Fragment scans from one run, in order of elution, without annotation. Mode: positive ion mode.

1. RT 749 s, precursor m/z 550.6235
137.0578 115, 138.8975 128, 162.9849 140, 198.8488 113, 206.8850 123, 231.0836 130, 234.0273 119, 235.1233 159, 255.0811 166, 256.8162 117, 258.8135 128, 268.2482 117, 292.7226 132, 298.3338 136, 439.2447 130, 491.1460 121, 547.3807 140, 550.6281 999

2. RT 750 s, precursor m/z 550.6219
87.9600 109, 142.9168 137, 156.9340 116, 168.9917 116, 184.0028 109, 186.1040 148, 203.0204 112, 216.9437 125, 233.0310 110, 256.8169 155, 270.7874 110, 282.2675 112, 314.1542 112, 337.0759 161, 347.2354 112, 374.0952 112, 402.1985 131, 550.6252 999

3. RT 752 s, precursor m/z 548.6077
196.8617 445, 218.0114 496, 226.9408 496, 231.0754 489, 232.0555 430, 254.8152 999, 265.8419 408, 266.8477 715, 283.8301 510, 307.1512 430, 313.1552 416, 314.7861 416, 370.7586 430, 377.2015 474, 401.7452 445, 404.0355 452, 529.3535 547, 548.6049 598

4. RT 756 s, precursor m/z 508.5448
90.9651 79, 102.0765 79, 103.9971 205, 134.0859 85, 195.0975 80, 198.8545 122, 244.0655 88, 246.9904 76, 256.2566 103, 256.2784 80, 284.2946 82, 284.3424 76, 337.0910 91, 341.0112 77, 377.1779 74, 505.3441 83, 506.7990 83, 508.5443 999

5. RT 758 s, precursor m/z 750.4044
117.0812 181, 196.8536 286, 219.0397 189, 220.9474 181, 254.8169 324, 258.8067 273, 372.7312 199, 422.7880 233, 430.6908 838, 432.6900 404, 434.6880 217, 483.6907 204, 487.6929 235, 488.6597 335, 510.5595 294, 709.3790 999, 711.3800 258, 712.3720 363

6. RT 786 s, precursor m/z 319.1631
107.0494 97, 132.0629 82, 132.9829 63, 170.0718 68, 192.0215 84, 197.0958 70, 213.1061 392, 214.1059 71, 236.1013 113, 237.1063 192, 238.1024 98, 239.1088 65, 258.1221 78, 261.1168 80, 264.1142 68, 278.1301 146, 302.1386 147, 319.1619 999

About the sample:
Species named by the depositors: Porites
Mass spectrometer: maXis
Study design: Metabolomics of coral and algal interface samples, with Porites coral listed as the organism. Blanks and pooled QC runs are included.
Method: maXis QTOF
Data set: Coral Interface Metabolomics
Keywords: Coral
Repository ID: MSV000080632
